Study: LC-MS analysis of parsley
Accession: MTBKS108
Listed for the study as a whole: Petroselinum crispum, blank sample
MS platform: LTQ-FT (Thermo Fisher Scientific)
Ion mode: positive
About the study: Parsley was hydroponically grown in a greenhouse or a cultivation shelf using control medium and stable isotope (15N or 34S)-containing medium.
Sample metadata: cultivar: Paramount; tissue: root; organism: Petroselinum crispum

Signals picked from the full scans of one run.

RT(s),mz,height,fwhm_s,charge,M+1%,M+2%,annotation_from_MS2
2581,459.1494,3.9e5,19,1,23,-,
2581,643.1833,2.1e5,19,-,-,-,
2586,595.1655,2.0e5,16,-,-,-,
2600,697.1965,1.0e6,20,1,34,-,
2607,850.3136,1.9e5,20,1,46,-,
2612,638.2286,2.5e6,20,1,30,8,
2612,815.2756,1.1e6,20,1,48,15,
2612,459.1497,2.9e5,20,-,-,-,
2612,643.1855,2.3e5,26,1,32,-,
2626,671.2183,6.3e5,13,1,33,10,
2626,688.2445,2.4e5,13,1,34,-,
2630,769.3171,2.4e5,22,1,41,11,
2630,787.3283,2.2e5,26,1,46,12,
2650,727.2076,1.9e5,18,1,32,-,
2674,470.1653,2.4e5,22,1,23,-,
2688,695.1447,5.6e5,19,1,33,-,
2698,909.3278,8.8e5,18,1,50,14,
2698,433.1702,2.8e5,26,1,21,-,
2702,724.2285,3.9e6,25,1,33,9,
2702,497.1137,9.7e5,25,1,19,-,
2702,707.2026,8.3e5,25,1,34,8,
2702,479.1029,3.4e5,25,1,21,-,
2702,515.1234,3.2e5,25,1,22,6,
2702,745.1607,3.1e5,20,1,33,-,
2702,729.1847,3.0e5,25,1,35,-,
2702,538.1403,2.2e5,25,1,22,-,
2706,813.2085,4.6e5,20,1,37,11,
2706,471.1497,2.6e5,23,1,22,-,
2706,459.1494,2.6e5,20,1,22,-,
2706,488.1763,2.1e5,23,1,24,-,
2710,409.1489,2.2e5,15,-,-,-,
2717,589.1916,2.4e5,22,1,30,-,
2719,1145.3675,2.0e5,18,1,62,-,
2725,271.0599,9.0e5,27,1,19,-,
2728,565.1544,2.7e7,27,1,29,7,
2731,1129.3022,6.9e6,30,1,58,22,
2744,1145.3703,1.9e5,18,1,59,-,
2746,563.2126,5.9e5,15,1,29,-,
2746,598.2493,2.0e5,20,1,27,-,
2749,429.1386,2.9e5,20,1,19,-,
2749,446.1653,2.9e5,17,1,21,-,
2762,1159.3149,3.7e5,22,1,56,23,
2762,476.1760,1.9e5,23,1,23,-,
2765,595.1653,4.7e6,18,1,30,7,
2765,1189.3260,5.4e5,15,1,58,22,
2788,706.2709,1.4e6,19,1,38,9,
2791,595.1657,6.8e6,19,1,30,7,
2791,671.2325,4.4e6,19,1,38,9,
2791,1189.3271,1.0e6,17,1,60,24,
2791,1283.4066,3.8e5,17,1,66,29,
2791,653.2220,3.2e5,19,1,35,-,
2791,301.0705,2.3e5,19,1,20,-,
2816,651.1550,1.1e7,20,1,33,9,
2816,1301.3077,7.4e5,16,1,60,26,
2822,543.1706,6.6e5,17,1,26,5,
2830,459.1493,2.2e5,24,1,20,-,
2838,433.1124,1.5e6,21,1,22,5,
2838,549.1750,9.9e5,21,1,31,7,
2838,746.2648,5.0e5,21,1,41,-,
2838,567.1873,4.3e5,16,1,31,-,
2838,711.2272,2.4e5,21,-,-,-,
2838,706.2708,2.0e5,25,1,35,-,
2846,900.3768,7.2e5,16,1,49,14,
2846,737.2287,7.2e5,20,1,37,9,
2846,893.3231,2.7e5,32,1,52,16,
2851,769.3180,8.6e5,17,1,43,12,
2867,1301.3073,4.7e6,39,1,65,27,
2873,651.1543,4.2e7,34,1,33,9,
2873,271.0600,6.6e5,34,1,20,-,
2901,1331.3185,4.8e5,21,1,63,30,
2926,681.1653,1.2e7,37,1,33,10,
2926,1361.3271,7.7e5,19,1,65,34,
2930,446.1644,2.4e5,24,1,30,-,
2933,693.2023,4.7e5,20,1,38,-,
2938,679.2971,6.7e5,17,1,43,-,
2943,731.1122,3.4e5,25,1,35,14,
2946,590.2809,2.2e5,17,-,-,-,
2950,524.1798,2.2e6,22,2,53,-,
2950,1047.3524,3.1e5,27,1,58,23,
2955,737.1552,7.7e6,23,1,35,10,
2974,823.2286,6.2e5,18,1,41,11,
2974,629.1709,3.5e5,21,1,28,-,
2978,437.1717,3.5e5,27,2,45,-,
2986,849.2937,2.0e5,23,1,48,21,
2990,675.2643,6.6e5,19,1,36,10,
2990,692.2905,2.3e5,19,-,-,-,
2990,553.1553,1.8e5,17,1,27,-,
2993,609.1810,7.4e5,17,1,32,7,
3003,519.1124,5.1e6,20,1,27,6,
3003,1037.2196,4.0e5,16,1,58,-,
3003,271.0598,1.9e5,20,1,17,-,
3006,669.2166,9.9e5,16,1,38,11,
3006,704.2541,3.8e5,16,1,36,8,
3018,707.2164,6.5e5,20,-,-,-,
3018,572.2542,2.2e5,23,1,26,-,
3034,512.2691,2.3e5,20,1,25,-,
3038,525.1971,1.9e5,15,1,26,-,
3041,1023.2759,2.7e5,36,1,55,-,
3044,676.2804,2.1e5,20,1,65,19,
3044,551.1741,1.8e5,15,1,29,-,
3050,653.2217,4.5e6,35,1,38,9,
3050,688.2591,2.6e6,35,1,39,10,
3053,772.2842,5.2e5,23,2,72,-,
3057,437.1716,1.7e6,23,2,46,-,
3057,875.3117,1.6e6,46,1,51,16,
3057,873.3364,7.9e5,23,1,47,-,
3057,694.3114,2.2e5,15,-,-,-,
3057,549.1239,2.0e5,44,-,-,-,
3057,883.8324,1.9e5,20,2,62,-,
3061,910.3483,6.8e5,42,1,52,16,
3065,779.2018,4.2e5,19,1,34,-,
3069,889.2903,4.0e5,19,1,51,19,
3073,460.1806,3.6e5,24,1,21,-,
3076,476.1756,7.1e5,24,1,20,-,
3095,935.3157,1.9e5,16,1,54,-,
3104,516.2067,5.9e5,19,1,29,-,
3104,607.1651,4.1e5,22,1,30,-,
3104,719.2165,3.3e5,22,1,34,-,
3119,721.2315,7.6e5,19,1,38,-,
3119,598.2696,4.5e5,19,1,29,-,
3124,695.1805,1.4e6,24,1,35,8,
3129,873.3345,4.7e5,25,1,42,19,
3133,437.1713,8.0e5,25,2,45,-,
3144,793.2160,4.6e5,21,1,40,11,
3144,476.1756,1.9e5,26,-,-,-,C19H28F2N5O5S+
3155,709.2469,2.0e5,25,-,-,-,
3164,679.2392,1.9e5,20,1,38,-,
3174,490.1908,8.4e5,25,1,23,-,
3174,171.0762,3.2e5,466,-,-,-,
3184,1239.1287,2.7e5,20,3,141,-,
3184,1240.1313,2.4e5,20,-,-,-,
3194,602.2071,4.2e5,20,1,28,-,
3194,585.1804,2.5e5,20,-,-,-,
3194,453.1387,1.9e5,20,-,-,-,
3199,742.2826,6.1e5,19,1,37,12,
3204,873.2931,2.6e5,19,1,46,19,
3217,805.2170,2.4e5,20,1,44,-,
3227,1136.5813,2.1e6,19,1,61,22,
3227,501.1442,1.2e6,19,1,21,6,
3227,1119.5559,8.7e5,15,1,61,20,
3227,957.5036,6.7e5,19,1,53,16,
3227,1120.0547,3.6e5,11,2,148,-,
3227,663.1966,2.5e5,19,1,24,-,
3227,439.3561,2.2e5,19,1,33,-,
3236,807.2319,5.8e5,19,1,43,13,
3246,745.2315,2.3e5,19,-,-,-,
3265,414.2379,1.9e5,13,-,-,-,
3289,814.2982,2.4e5,25,1,42,-,
3289,669.2155,1.9e5,38,1,33,-,
3294,566.2518,2.2e6,19,1,31,9,
3309,742.2828,1.1e6,22,1,36,14,
3321,517.3011,5.7e5,20,1,30,-,
3334,857.2985,2.7e5,26,1,54,23,
3334,747.2480,2.3e5,43,-,-,-,
3353,831.2308,2.9e5,26,1,44,-,
3364,517.3012,7.3e5,19,1,32,-,
3364,798.3019,4.6e5,25,1,40,-,
3364,1106.5705,2.3e5,13,1,62,-,
3376,479.1542,2.5e5,20,-,-,-,
3398,798.3025,2.3e6,18,1,42,19,
3398,974.5301,3.7e5,18,1,55,-,
3402,758.2778,2.5e5,25,1,36,13,
3419,833.2473,3.1e5,47,1,41,-,
3425,742.2825,3.6e5,24,1,42,14,
3437,772.2943,2.1e5,88,1,33,-,
3437,726.2875,2.0e5,18,-,-,-,
3459,798.3027,5.5e6,21,1,42,19,
3480,598.2787,1.9e5,27,1,32,-,
3485,740.2673,1.0e6,32,-,-,-,
3485,582.2469,1.9e5,32,1,27,-,
3501,602.2733,2.2e5,32,1,34,-,
3507,566.2521,5.6e5,21,1,29,-,
3507,774.3099,2.1e5,27,1,38,-,
3512,741.2799,1.1e6,27,1,38,17,
3529,724.3214,2.3e5,26,1,42,14,
3543,468.2582,2.1e6,19,1,27,5,
3552,766.3307,2.7e6,20,1,41,15,
3552,566.2521,3.7e5,39,1,33,-,
3563,598.2783,7.2e5,20,1,31,-,
3567,582.2468,6.0e5,49,1,30,-,
3567,550.2572,5.1e5,20,1,33,-,
3597,782.3098,4.2e5,23,1,41,-,
3608,798.3031,6.0e5,25,1,43,23,
3613,436.2323,1.6e6,19,1,26,-,
3613,576.3789,2.0e5,19,-,-,-,
3617,582.2468,6.1e5,35,1,27,9,
3617,566.2521,4.0e5,40,1,30,-,
3617,564.2365,3.8e5,29,1,31,-,
3617,407.2534,2.9e5,24,1,25,-,
3622,637.2889,6.7e5,19,1,36,9,
3622,598.2779,1.9e5,15,-,-,-,
3627,568.2680,1.3e6,20,1,30,9,
3643,1028.3380,3.5e5,23,1,55,-,
3643,796.2858,2.2e5,29,1,43,-,
3643,782.3079,2.1e5,23,1,40,-,
3649,788.3250,2.6e5,29,1,39,-,
3661,798.3024,5.8e5,24,1,45,24,
3679,582.2467,3.2e5,21,1,32,11,
3688,712.3569,2.6e5,23,1,37,-,
3692,453.2588,2.7e6,23,1,26,5,
3697,638.2727,1.6e6,18,1,35,11,
3697,728.3037,9.2e5,23,1,39,12,
3707,782.3078,3.0e5,24,1,40,-,
3707,670.2993,2.1e5,20,-,-,-,
3712,280.2267,4.1e5,19,1,19,-,
3721,798.3046,2.2e6,19,1,43,20,
3728,565.9853,2.4e5,20,-,-,-,
3728,962.2384,2.3e5,29,-,-,-,
3728,473.2088,1.9e5,16,-,-,-,
3731,566.2516,1.8e8,20,1,31,9,
3731,1131.5004,9.8e6,12,1,64,32,
3731,1132.0038,1.9e6,12,1,51,-,
3731,548.2422,1.1e6,20,1,23,-,
3731,1414.6304,5.1e5,12,-,-,-,
3731,519.2123,3.2e5,20,-,-,-,
3731,517.7177,3.0e5,20,-,-,-,
3731,562.9533,2.9e5,13,-,-,-,
3731,273.1305,2.6e5,20,-,-,-,
3731,750.2036,2.6e5,20,-,-,-,
3731,614.7438,2.5e5,24,-,-,-,
3731,518.4636,2.5e5,20,-,-,-,
3731,1120.6128,2.5e5,21,-,-,-,
3731,612.6452,2.2e5,20,-,-,-,
3731,113.2530,2.2e5,16,-,-,-,
3731,967.4187,2.1e5,20,-,-,-,
3731,610.5656,2.1e5,16,-,-,-,
3731,316.1729,1.9e5,16,-,-,-,
3731,1125.8736,1.9e5,20,-,-,-,
3734,566.0989,3.8e5,20,1,36,-,
3741,782.3097,9.2e5,39,-,-,-,
3755,262.2162,9.8e5,25,1,17,-,
3776,796.2866,1.9e5,21,1,42,-,
3781,598.2782,4.6e5,21,1,34,-,
3791,509.2309,1.2e6,20,1,29,7,
3791,782.3078,1.1e6,25,1,41,18,
3796,578.2522,5.3e5,21,1,31,-,
3807,741.2810,3.0e5,23,1,34,-,
3813,725.2868,3.6e5,23,-,-,-,
3853,624.2940,4.7e5,22,1,34,-,
3864,782.3078,7.1e5,21,1,41,19,
3874,380.1884,4.8e6,22,1,23,-,
3874,725.2870,2.5e5,19,1,38,19,
3879,316.2842,7.1e5,17,1,21,-,
3879,1336.6855,2.9e5,14,1,75,-,
3883,957.5043,4.5e5,21,1,48,17,
3886,501.1443,1.1e6,21,1,21,6,
3886,974.5302,6.7e5,21,1,55,16,
3909,568.2680,6.8e5,24,1,33,9,
3914,596.2626,5.0e5,25,1,31,10,
3931,566.2522,4.1e5,28,1,30,-,
3931,564.2362,2.6e5,28,1,32,-,
3963,670.2990,2.3e5,25,1,32,-,
3968,750.3365,1.7e6,20,1,40,15,
3989,385.3207,6.8e5,21,1,27,-,
3989,566.2519,2.9e5,52,1,33,8,
4009,564.3790,2.2e5,21,-,-,-,
4034,596.2627,1.9e5,24,1,31,-,
4048,634.3147,7.1e6,24,1,38,12,
4048,632.2990,3.1e5,19,1,40,-,
4064,564.2367,5.2e5,26,1,32,-,
4064,621.2945,4.0e5,21,1,36,-,
4079,577.2384,8.5e5,20,1,29,-,
4100,627.2212,1.0e6,19,1,39,9,
4132,550.2571,1.1e6,20,1,31,8,
4142,579.2540,4.1e5,23,1,38,9,
4155,622.2787,9.6e5,23,1,35,10,
4165,552.2730,1.3e6,20,1,32,8,
4170,712.3096,5.6e5,21,1,39,9,
4170,437.2642,2.2e5,34,1,29,-,
4189,634.3149,9.6e6,18,1,37,11,
4189,632.2993,4.6e5,21,1,36,-,
4208,550.1594,3.6e5,24,-,-,-,
4210,550.2570,1.1e8,17,1,31,9,
4210,1099.5111,6.1e6,17,1,64,31,
4210,421.2153,9.3e5,17,1,25,-,
4210,1100.0106,7.7e5,11,1,40,-,
4210,475.2257,6.6e5,17,1,28,-,
4210,403.2047,3.1e5,17,-,-,-,
4210,318.1884,2.9e5,21,-,-,-,
4210,962.2449,2.3e5,17,-,-,-,
4210,562.9524,2.1e5,21,-,-,-,
4210,516.9725,1.9e5,21,-,-,-,
4210,612.6482,1.8e5,14,-,-,-,
4213,1375.1472,3.1e5,14,-,-,-,
4213,551.1929,2.5e5,17,-,-,-,
4213,550.0913,1.9e5,24,3,103,-,
4213,517.7170,1.9e5,24,-,-,-,
4216,1111.4716,4.1e5,16,1,72,-,
4219,391.2595,3.6e5,26,-,-,-,
4222,562.2216,8.0e5,23,1,35,-,
4231,648.3309,1.1e6,23,1,37,11,
4270,625.2061,2.9e5,24,1,42,-,
4273,389.2426,3.0e6,24,1,24,3,
4273,247.0597,5.1e5,29,1,15,-,
4290,493.2356,8.9e5,18,1,29,7,
4290,217.0492,8.4e5,29,1,14,-,
4290,596.2628,3.1e5,32,1,33,10,
4302,677.3728,2.7e5,19,1,35,-,
4314,579.2544,1.9e5,24,1,32,-,
4314,562.2571,1.9e5,22,1,28,-,
4324,390.2273,3.6e5,24,1,24,-,
4324,389.2428,1.9e5,25,-,-,-,
4346,387.1797,8.9e5,23,1,25,4,
4346,790.3784,6.8e5,19,1,48,15,
4346,811.3073,4.8e5,23,1,48,21,
4346,404.2061,4.7e5,27,1,24,-,
4346,425.1355,3.4e5,32,1,22,7,
4378,608.2985,2.2e5,20,1,31,-,
4391,253.0853,1.7e7,27,1,18,2,
4391,505.1633,9.2e5,21,1,34,-,
4398,655.2993,3.3e5,18,1,40,-,
4402,403.2219,7.1e5,22,1,21,-,
4419,826.4283,2.0e5,26,1,52,-,
4425,651.4349,2.6e5,22,1,40,-,
4448,364.1934,2.0e6,25,1,21,-,
4450,407.2534,1.4e6,20,1,24,4,
4450,770.4388,6.5e5,20,1,47,19,
4450,813.4997,2.5e5,16,1,49,-,
4450,835.4809,2.3e5,16,1,49,-,
4478,939.3213,3.9e5,19,1,56,18,
4487,717.4567,3.4e5,17,1,46,12,
4490,359.2322,2.1e6,25,1,23,3,
4490,739.4394,4.5e5,21,1,48,13,
4490,755.4119,2.3e5,21,1,45,17,
4490,381.2142,2.1e5,25,1,23,-,
4507,317.1015,8.5e5,25,1,18,-,
4511,698.3461,1.1e6,25,1,39,14,
4511,449.2163,7.0e5,25,1,27,6,
4511,431.2058,2.0e5,28,1,26,-,
4519,287.0910,2.7e6,24,1,18,2,
4531,535.1956,6.7e5,18,1,33,5,
4531,746.2796,4.8e5,22,1,44,14,
4531,517.1849,3.9e5,18,1,32,-,
4531,391.2587,3.2e5,26,1,24,-,
4531,711.2421,2.3e5,18,1,45,-,
4545,939.3218,3.2e5,19,1,55,18,
4558,679.3890,1.4e6,22,1,38,9,
4558,696.4156,6.0e5,22,1,35,-,
4558,661.3784,3.7e5,22,1,36,10,
4558,517.3363,1.9e5,22,-,-,-,
4575,886.4201,5.4e5,22,1,52,-,
4575,452.2274,4.5e5,30,1,26,6,
4575,833.3721,4.5e5,22,1,50,18,
4575,815.3615,2.0e5,22,1,50,-,
4580,417.1902,2.4e6,22,1,25,4,
4580,435.2008,1.3e6,22,1,26,4,
4580,399.1800,3.5e5,22,1,21,-,
4580,939.3231,2.9e5,21,1,67,23,
4584,715.2740,8.7e5,21,1,43,10,
4584,700.3615,4.3e5,21,1,43,14,
4584,591.2221,2.4e5,21,1,35,-,
4584,1113.4477,2.1e5,21,1,64,-,
4620,967.3376,3.3e5,21,1,54,16,
4620,962.3790,3.2e5,17,1,52,17,
4620,373.1275,2.3e5,21,1,21,-,
4620,983.3080,1.8e5,21,1,56,27,
4623,407.2537,2.8e5,26,1,24,-,
4689,419.2536,5.8e5,31,1,26,4,
4698,478.2922,4.8e6,28,1,26,5,
4698,627.2215,2.1e6,23,1,40,10,
4698,337.2734,5.1e5,23,1,22,-,
4698,955.5777,4.1e5,18,1,51,15,
4698,1104.5073,3.6e5,18,1,65,28,
4701,359.2324,7.6e5,26,1,23,3,
4701,836.5181,2.2e5,23,1,47,-,
4715,937.3053,2.5e5,22,1,60,20,
4738,403.2221,1.2e6,22,1,24,3,
4746,655.3890,2.3e5,20,1,33,7,
4746,467.2743,1.8e5,47,1,27,-,
4775,1056.4664,7.6e5,25,1,59,27,
4779,478.2922,2.4e6,24,1,25,4,
4892,520.3388,9.4e6,34,1,30,5,
4892,1039.6720,1.6e6,25,1,59,20,
4892,854.4252,2.0e5,25,1,50,19,
4944,939.3217,4.1e5,28,1,55,20,
4959,271.0961,9.1e5,27,1,17,-,
4959,203.0336,4.3e5,27,1,12,-,
4971,373.2478,3.3e6,23,1,23,4,
4980,832.6247,2.6e5,25,1,54,-,
4986,824.4133,1.0e6,20,1,54,19,
4986,598.3168,1.8e5,25,-,-,-,
4991,520.3388,6.6e6,34,1,29,5,
4991,1039.6715,4.6e5,24,1,57,-,
4991,301.1793,2.1e5,24,1,20,-,
5008,939.3220,2.2e5,21,1,55,16,
5024,454.2923,1.8e6,30,1,23,5,
5024,329.2218,2.1e5,25,1,20,-,
5052,522.2820,7.7e5,38,1,26,6,
5052,449.2658,2.8e5,101,1,24,-,
5052,337.2734,2.0e5,82,1,22,-,
5079,345.2532,1.2e6,30,1,22,2,
5079,689.4992,2.7e5,20,1,47,13,
5111,791.4962,2.9e5,32,1,45,-,
5118,343.2373,8.4e6,28,1,23,3,
5118,685.4671,3.0e6,23,1,48,12,
5138,451.2837,3.1e5,22,1,29,-,
5147,534.3624,2.0e5,23,1,32,-,
5164,301.1066,2.3e6,27,1,19,2,
5164,233.0441,1.6e6,27,1,13,-,
5211,1040.4703,6.1e5,36,1,58,-,
